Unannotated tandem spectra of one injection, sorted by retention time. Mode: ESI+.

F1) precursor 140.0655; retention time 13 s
140.068 [100]
96.078 [35]
83.935 [6]
113.974 [5]
99.053 [5]
57.069 [4]
97.080 [4]
81.054 [4]
52.998 [4]
98.921 [3]
82.063 [3]
57.937 [2]
96.934 [2]
96.921 [2]
51.941 [2]
112.019 [2]
72.935 [1]

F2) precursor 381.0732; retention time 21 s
381.077 [100]
164.080 [6]
141.069 [3]
108.952 [3]
181.013 [2]
366.031 [2]
203.011 [2]
250.029 [1]
338.134 [1]

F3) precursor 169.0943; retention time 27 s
70.043 [100]
141.077 [36]
96.057 [34]
154.058 [25]
163.140 [23]
69.036 [20]
166.926 [17]
85.021 [16]
141.966 [15]
125.973 [15]
155.032 [12]
143.001 [12]
114.014 [10]
72.024 [10]
81.936 [10]
110.040 [10]
126.876 [10]
152.042 [9]
153.086 [7]
98.039 [7]

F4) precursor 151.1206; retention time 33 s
109.063 [100]
107.049 [53]
95.049 [49]
110.072 [47]
54.024 [42]
108.057 [30]
68.040 [27]
136.087 [26]
67.043 [23]
55.045 [22]
135.081 [20]
96.054 [16]
94.041 [15]
80.037 [12]
82.056 [12]
77.026 [10]
122.068 [10]
65.028 [9]
118.055 [8]
70.054 [8]
123.081 [7]
134.081 [7]
51.015 [7]
67.031 [7]
81.034 [7]
120.051 [6]
133.070 [6]
106.052 [5]

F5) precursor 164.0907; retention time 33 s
149.093 [100]
120.029 [87]
94.026 [83]
137.067 [83]
120.066 [60]
94.037 [59]
121.041 [53]
135.013 [44]
149.066 [44]
71.050 [43]
122.086 [42]
123.053 [41]
162.068 [38]
82.031 [38]
108.031 [34]
147.079 [32]
93.030 [30]
123.078 [29]
106.028 [27]
139.073 [26]
122.044 [22]
138.080 [22]
147.049 [21]
84.070 [20]
111.012 [16]
130.020 [16]
137.028 [16]
135.060 [13]

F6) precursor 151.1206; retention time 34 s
109.047 [100]
94.050 [86]
124.091 [76]
68.039 [74]
108.066 [73]
125.021 [71]
53.030 [69]
121.002 [67]
66.020 [58]
84.945 [47]
56.037 [45]
94.959 [34]
70.049 [32]
99.011 [21]
95.057 [15]
110.052 [9]

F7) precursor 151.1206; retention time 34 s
110.068 [100]
109.061 [89]
123.077 [68]
108.066 [58]
107.034 [39]
107.044 [38]
135.046 [36]
136.088 [35]
69.019 [29]
96.058 [22]
134.049 [19]
134.975 [16]
109.035 [15]
97.064 [14]
94.052 [14]
135.017 [12]
118.055 [12]
137.082 [12]

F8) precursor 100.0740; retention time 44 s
56.030 [100]
55.035 [40]
82.043 [34]
72.059 [15]
54.012 [10]
57.033 [9]
57.047 [8]
71.906 [6]
77.017 [5]

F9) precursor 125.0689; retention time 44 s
82.040 [100]
97.054 [84]
56.030 [75]
54.997 [32]
109.021 [31]
85.022 [21]
108.988 [19]
72.059 [19]
108.047 [17]
84.022 [16]
72.024 [13]
56.957 [13]
96.911 [12]
107.034 [11]
83.039 [10]
71.027 [9]
110.061 [8]
98.932 [7]
82.989 [7]
82.006 [7]

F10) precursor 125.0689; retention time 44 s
56.031 [100]
97.052 [97]
108.027 [28]
84.059 [27]
54.998 [19]
99.998 [15]
68.028 [15]
57.034 [13]
81.048 [12]
96.020 [11]
109.050 [11]
86.035 [10]
98.054 [10]
56.071 [9]
109.016 [9]
71.907 [8]
66.011 [7]
96.041 [7]
101.014 [7]
84.019 [5]
82.922 [4]

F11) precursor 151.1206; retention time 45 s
109.052 [100]
95.037 [97]
110.058 [41]
55.035 [39]
68.027 [38]
69.036 [37]
107.036 [33]
135.065 [30]
121.048 [26]
108.056 [26]
67.033 [26]
70.045 [25]
77.015 [24]
94.038 [19]
56.029 [18]
94.030 [15]
119.044 [15]
123.065 [14]
51.919 [13]
82.043 [10]
54.013 [10]
55.022 [10]
53.016 [8]
136.073 [8]
65.015 [7]
81.022 [7]
122.060 [7]
89.016 [6]

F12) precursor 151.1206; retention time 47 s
109.052 [100]
110.059 [68]
68.028 [63]
95.038 [60]
107.037 [36]
55.033 [34]
121.048 [32]
67.033 [27]
56.027 [25]
77.020 [25]
79.028 [25]
54.016 [24]
135.069 [24]
111.062 [22]
94.949 [22]
66.013 [22]
68.003 [18]
70.042 [18]
96.039 [17]
136.079 [16]
53.020 [16]
80.026 [15]
54.029 [14]
81.021 [13]
91.015 [13]
84.062 [12]
70.974 [12]
67.018 [12]

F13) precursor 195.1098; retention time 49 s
70.044 [100]
98.036 [38]
84.020 [19]
69.048 [9]
169.107 [8]
86.074 [8]
179.058 [5]
141.079 [5]
113.007 [5]
113.081 [5]
123.061 [4]
177.115 [4]

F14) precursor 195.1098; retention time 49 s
70.044 [100]
98.036 [53]
56.029 [20]
84.023 [15]
55.034 [12]
99.040 [8]
99.997 [6]
71.044 [6]
68.026 [4]
124.082 [4]
123.066 [4]
133.048 [4]

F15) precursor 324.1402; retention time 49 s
195.061 [100]
167.070 [31]
159.065 [28]
130.041 [25]
110.046 [24]
224.095 [21]
89.035 [19]
220.040 [17]
178.034 [17]
211.113 [15]
132.058 [15]
265.063 [12]
182.064 [11]
250.994 [11]
296.118 [10]
171.124 [10]
164.966 [10]
165.044 [10]
113.035 [9]
225.072 [9]
133.061 [9]
251.059 [8]
132.014 [7]
249.999 [7]
280.064 [7]
201.073 [7]
280.004 [7]
131.039 [6]

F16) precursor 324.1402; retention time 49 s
110.046 [100]
130.041 [89]
122.044 [17]
77.014 [17]
82.029 [16]
142.040 [15]
159.059 [12]
121.021 [11]
170.031 [11]
166.997 [10]
121.041 [10]
105.047 [9]
108.037 [9]
129.024 [8]
86.074 [8]
98.038 [8]
190.072 [7]
104.029 [7]
51.919 [7]
115.026 [7]
101.985 [7]
223.087 [7]
138.049 [6]
110.950 [6]
196.970 [6]
69.024 [6]
172.058 [6]
240.136 [6]

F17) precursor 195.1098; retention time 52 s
70.048 [100]
98.043 [15]
177.051 [6]
107.049 [5]
177.080 [4]
154.050 [4]

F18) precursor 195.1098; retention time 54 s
169.116 [100]
70.053 [98]
127.033 [29]
141.084 [27]
58.051 [24]
98.045 [23]
141.119 [22]
170.117 [22]
166.935 [21]
139.019 [17]
139.044 [17]
84.031 [17]
96.062 [13]
151.103 [12]
177.011 [12]
154.056 [12]
152.097 [11]
180.082 [11]
86.047 [9]
166.988 [9]
109.890 [9]
86.083 [8]
177.079 [8]
182.097 [7]
165.998 [7]
135.076 [7]
124.093 [5]
168.083 [4]

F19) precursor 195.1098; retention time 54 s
70.052 [100]
72.067 [14]
98.046 [13]
71.054 [6]
68.033 [4]
153.047 [4]

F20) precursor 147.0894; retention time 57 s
109.056 [100]
122.077 [62]
103.035 [54]
104.032 [43]
132.052 [39]
119.032 [37]
91.035 [35]
83.032 [30]
120.030 [29]
106.029 [29]
107.031 [28]
108.047 [27]
120.062 [24]
92.037 [23]
95.066 [22]
133.055 [19]
121.057 [17]
94.046 [17]
122.043 [17]
105.052 [16]
90.013 [16]
106.047 [12]
110.065 [12]
77.019 [11]
69.038 [9]

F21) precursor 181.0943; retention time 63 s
125.055 [100]
70.051 [51]
154.048 [28]
84.029 [24]
153.085 [22]
127.035 [9]
97.059 [9]
126.056 [8]
155.049 [4]
82.050 [4]

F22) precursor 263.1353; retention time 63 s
136.058 [100]
249.084 [34]
235.127 [24]
246.086 [24]
248.070 [24]
137.063 [23]
247.081 [23]
201.075 [16]
173.949 [14]
72.065 [14]
190.101 [14]
107.030 [9]
158.079 [8]
261.106 [5]

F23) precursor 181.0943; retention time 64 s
125.056 [100]
96.026 [16]
179.062 [15]
145.107 [7]

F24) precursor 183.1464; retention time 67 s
70.055 [100]
138.116 [29]
71.058 [11]
71.074 [7]
115.042 [7]
157.062 [5]
72.071 [5]
139.118 [5]
110.086 [4]

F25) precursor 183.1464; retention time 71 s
70.055 [100]
138.116 [35]
86.086 [22]
71.076 [14]
156.141 [11]
155.147 [8]
114.078 [8]
167.042 [8]
171.064 [6]
114.022 [6]
158.071 [5]
82.053 [5]
71.061 [4]

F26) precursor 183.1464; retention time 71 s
70.055 [100]
115.043 [24]
118.042 [20]
55.008 [17]
108.034 [17]
55.046 [15]
153.043 [14]
129.058 [13]
64.009 [13]
82.053 [11]
144.058 [11]
128.051 [10]
170.059 [9]
124.063 [9]
155.061 [9]
97.018 [8]
72.069 [7]
110.051 [6]
79.043 [5]
83.058 [5]
117.045 [4]
77.026 [4]

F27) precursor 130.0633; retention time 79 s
77.030 [100]
103.045 [83]
128.042 [17]
51.014 [10]
104.048 [6]
76.020 [5]
78.033 [5]
65.029 [5]
105.051 [4]

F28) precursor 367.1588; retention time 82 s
307.103 [100]
303.067 [94]
351.137 [90]
148.040 [81]
217.056 [74]
349.110 [70]
337.122 [67]
249.082 [60]
79.991 [53]
280.113 [40]
296.089 [40]
205.125 [39]
144.045 [36]
227.136 [25]
308.108 [25]
211.973 [20]
352.136 [17]
254.037 [8]

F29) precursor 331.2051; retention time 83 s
196.042 [100]
107.022 [85]
91.041 [65]
58.051 [61]
221.094 [60]
288.089 [59]
121.008 [49]
105.056 [47]
86.082 [45]
123.083 [44]
81.019 [44]
106.059 [44]
175.015 [43]
201.081 [42]
105.028 [38]
231.039 [30]
255.037 [22]
261.047 [21]
57.057 [21]
82.047 [20]
149.099 [20]
240.123 [16]
246.123 [16]
108.056 [4]

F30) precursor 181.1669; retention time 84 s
124.056 [100]
111.079 [78]
163.006 [67]
139.120 [40]
163.110 [36]
98.046 [32]
57.059 [32]
137.053 [29]
125.059 [28]
139.072 [26]
155.103 [18]
122.043 [17]
156.027 [14]
156.053 [10]
68.034 [6]
58.051 [5]
154.047 [5]

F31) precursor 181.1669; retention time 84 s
109.061 [100]
95.045 [92]
77.025 [76]
96.054 [73]
56.038 [73]
85.931 [72]
123.075 [60]
67.041 [56]
89.025 [55]
168.067 [53]
55.041 [50]
51.012 [50]
139.078 [43]
69.043 [42]
83.049 [41]
168.052 [40]
83.022 [40]
57.061 [39]
156.062 [37]
167.052 [35]
101.023 [34]
81.044 [33]
115.041 [31]
169.058 [30]
108.051 [29]
99.001 [28]
54.021 [25]
64.020 [25]

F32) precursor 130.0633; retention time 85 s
130.060 [100]
77.034 [32]
103.049 [32]
128.044 [5]
78.037 [4]
102.041 [2]
79.040 [1]

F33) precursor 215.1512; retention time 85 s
172.104 [100]
105.063 [81]
132.071 [46]
147.086 [39]
84.075 [34]
111.086 [27]
130.069 [24]

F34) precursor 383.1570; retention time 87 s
383.160 [100]
338.111 [11]
120.081 [6]
140.066 [4]
301.116 [4]
112.070 [3]
135.086 [3]
203.082 [3]
366.142 [3]
288.101 [3]
213.100 [3]
367.156 [2]
269.033 [2]
365.153 [2]
243.116 [2]
328.108 [2]
369.098 [2]
263.075 [2]
337.138 [2]
339.165 [2]
174.951 [2]
315.144 [1]
340.033 [1]
343.146 [1]
281.090 [1]
253.093 [1]
267.129 [1]
285.127 [1]

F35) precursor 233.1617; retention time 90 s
188.108 [100]
120.048 [35]
86.067 [27]
189.113 [12]
117.035 [9]
178.046 [9]
87.068 [8]
194.081 [8]
166.092 [8]
165.063 [8]
205.102 [7]
105.035 [5]
77.007 [5]
149.043 [4]

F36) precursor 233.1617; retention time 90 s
188.109 [100]
120.048 [58]
86.069 [32]
189.114 [28]
69.042 [26]
105.039 [19]
118.037 [15]
130.028 [15]
73.013 [14]
218.090 [14]
103.023 [10]
143.047 [10]
77.008 [9]
69.003 [9]
70.043 [9]
121.053 [8]
194.094 [7]
165.108 [7]
106.039 [7]
166.033 [6]
164.072 [6]
133.042 [6]
145.072 [6]
149.069 [5]
151.054 [5]
175.051 [5]
56.936 [5]
190.084 [5]

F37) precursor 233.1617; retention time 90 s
105.037 [100]
103.022 [79]
120.047 [78]
91.026 [54]
57.029 [39]
53.013 [39]
69.041 [37]
159.072 [34]
123.057 [33]
70.035 [33]
115.022 [26]
128.012 [23]
69.030 [20]
121.050 [20]
77.008 [19]
158.065 [19]
129.032 [19]
147.042 [17]
109.043 [17]
72.049 [17]
67.027 [16]
124.018 [16]
108.046 [15]
93.025 [15]
190.050 [15]
102.011 [14]
136.086 [14]
222.079 [14]

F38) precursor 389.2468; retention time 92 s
200.086 [100]
226.123 [79]
109.032 [49]
101.040 [48]
161.054 [38]
121.048 [35]
372.240 [34]
277.105 [26]
112.057 [24]
108.041 [23]
130.047 [20]
186.096 [17]
232.000 [16]
331.188 [14]
240.020 [13]
246.107 [13]
285.092 [8]

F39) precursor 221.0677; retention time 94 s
221.067 [100]
69.067 [7]
55.932 [6]
195.045 [5]
195.150 [4]
168.069 [4]
68.049 [4]
140.050 [4]
193.076 [4]
207.032 [2]
89.058 [2]
121.098 [1]
136.073 [1]

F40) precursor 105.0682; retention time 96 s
77.035 [100]
79.050 [48]
51.020 [46]
78.039 [12]
103.051 [12]
105.066 [11]
53.034 [9]
89.037 [6]
91.050 [5]
52.022 [4]
80.052 [4]

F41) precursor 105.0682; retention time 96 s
51.020 [100]
77.035 [31]
52.022 [17]
50.013 [11]
65.034 [9]
80.051 [6]

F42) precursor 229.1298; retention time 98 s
69.056 [100]
122.079 [76]
121.073 [68]
56.047 [61]
107.049 [61]
77.036 [59]
80.047 [51]
91.050 [45]
173.108 [33]
201.107 [33]
188.091 [31]
157.069 [29]
159.087 [29]
118.061 [26]
146.085 [22]
79.051 [20]
105.061 [19]
81.073 [19]
94.057 [18]
202.109 [18]
53.036 [17]
147.081 [17]
187.078 [16]
138.078 [16]
145.071 [15]
173.076 [15]
106.070 [15]
117.056 [15]

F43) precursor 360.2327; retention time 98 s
144.064 [100]
126.050 [53]
294.204 [32]
84.040 [22]
96.043 [18]
276.187 [15]
97.096 [11]
99.041 [11]
123.036 [9]
219.154 [8]
182.076 [7]
200.102 [6]
61.026 [6]
163.145 [6]
207.146 [6]
165.122 [6]
111.077 [5]
168.063 [5]
297.223 [5]
276.096 [5]
83.081 [5]
306.199 [5]
288.195 [5]
93.066 [5]
247.055 [5]
221.085 [5]
150.098 [5]
97.057 [5]

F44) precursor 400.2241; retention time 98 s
400.227 [100]
144.076 [5]
169.074 [5]
105.064 [2]
335.190 [2]
100.071 [1]
334.907 [1]
113.058 [1]
259.994 [1]
301.196 [1]
397.899 [1]
283.053 [1]
200.113 [1]
145.099 [1]
252.115 [1]
390.061 [1]
212.105 [1]
398.189 [1]

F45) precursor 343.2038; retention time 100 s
343.200 [100]
98.090 [7]
114.095 [7]
165.105 [6]
135.086 [4]
298.207 [4]
286.994 [4]
89.052 [3]
201.091 [3]
244.175 [3]
127.118 [3]
229.119 [3]
261.096 [3]
120.069 [2]
191.063 [2]
191.114 [2]
177.141 [2]
219.175 [2]
262.117 [2]
154.069 [2]
311.064 [2]
158.108 [2]
341.308 [1]
179.148 [1]
179.171 [1]
301.149 [1]
230.136 [1]
150.085 [1]

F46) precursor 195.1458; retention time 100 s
195.143 [100]
168.008 [30]
180.075 [14]
138.083 [13]
165.983 [13]
98.972 [13]
178.086 [12]
108.054 [12]
98.052 [11]
80.047 [10]
138.013 [9]
177.123 [9]
102.088 [7]
169.061 [6]
68.992 [6]
109.103 [6]
125.060 [4]
110.093 [4]

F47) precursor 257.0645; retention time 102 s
257.067 [100]
240.133 [10]
140.067 [8]
213.990 [8]
136.094 [7]
59.049 [6]
160.063 [6]
240.104 [5]
83.080 [4]
230.140 [4]
202.081 [3]
138.062 [3]
232.106 [1]

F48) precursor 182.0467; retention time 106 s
127.049 [100]
154.063 [63]
109.043 [60]
128.055 [51]
104.032 [37]
55.011 [35]
55.050 [33]
156.071 [30]
149.059 [29]
80.016 [27]
141.051 [26]
134.043 [25]
90.041 [23]
71.985 [22]
61.003 [21]
79.048 [21]
82.937 [21]
114.045 [20]
115.043 [18]
54.028 [17]
149.993 [17]
107.066 [16]
77.010 [16]
101.037 [15]
169.057 [15]
65.032 [15]
105.065 [12]
80.043 [12]

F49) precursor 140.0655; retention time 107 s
140.062 [100]
96.073 [57]
115.048 [15]
57.027 [11]
71.040 [10]
116.055 [8]
52.994 [8]
83.079 [7]
96.928 [7]
97.965 [7]
112.011 [6]
70.058 [5]
117.049 [5]
77.034 [5]
98.055 [5]
96.918 [5]
84.034 [4]
126.096 [4]
67.048 [4]
98.089 [4]
122.088 [4]
111.887 [3]
84.072 [3]
97.938 [2]

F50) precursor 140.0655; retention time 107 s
96.072 [100]
115.050 [81]
85.070 [45]
81.049 [35]
116.053 [30]
90.041 [30]
127.049 [28]
55.049 [28]
67.050 [27]
59.067 [25]
98.912 [25]
117.047 [22]
52.995 [19]
57.064 [18]
101.099 [17]
112.072 [14]
113.031 [11]
128.055 [11]
117.067 [10]
71.046 [9]
109.075 [9]
56.042 [9]
55.928 [8]
102.024 [8]
84.039 [8]
123.072 [6]
59.927 [5]
56.939 [4]

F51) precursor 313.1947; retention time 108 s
313.198 [100]
271.150 [12]
97.072 [6]
140.070 [5]
105.067 [5]
125.965 [5]
178.035 [5]
122.083 [4]
298.097 [4]
298.044 [3]
141.125 [3]
252.146 [2]
150.050 [2]
151.076 [2]
157.006 [2]
242.079 [1]
165.053 [1]
121.023 [1]
268.007 [1]

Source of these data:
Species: Antarctic bacteria
Instrument: Agilent QTOF
Study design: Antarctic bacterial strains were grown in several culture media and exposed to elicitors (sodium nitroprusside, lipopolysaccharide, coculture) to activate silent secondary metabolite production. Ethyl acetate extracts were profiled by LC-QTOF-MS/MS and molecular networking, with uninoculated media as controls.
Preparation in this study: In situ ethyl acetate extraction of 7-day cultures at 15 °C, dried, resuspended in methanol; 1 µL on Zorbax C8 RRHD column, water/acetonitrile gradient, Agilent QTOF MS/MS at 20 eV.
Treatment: sodium nitroprusside (SNP)
Medium: YES
Data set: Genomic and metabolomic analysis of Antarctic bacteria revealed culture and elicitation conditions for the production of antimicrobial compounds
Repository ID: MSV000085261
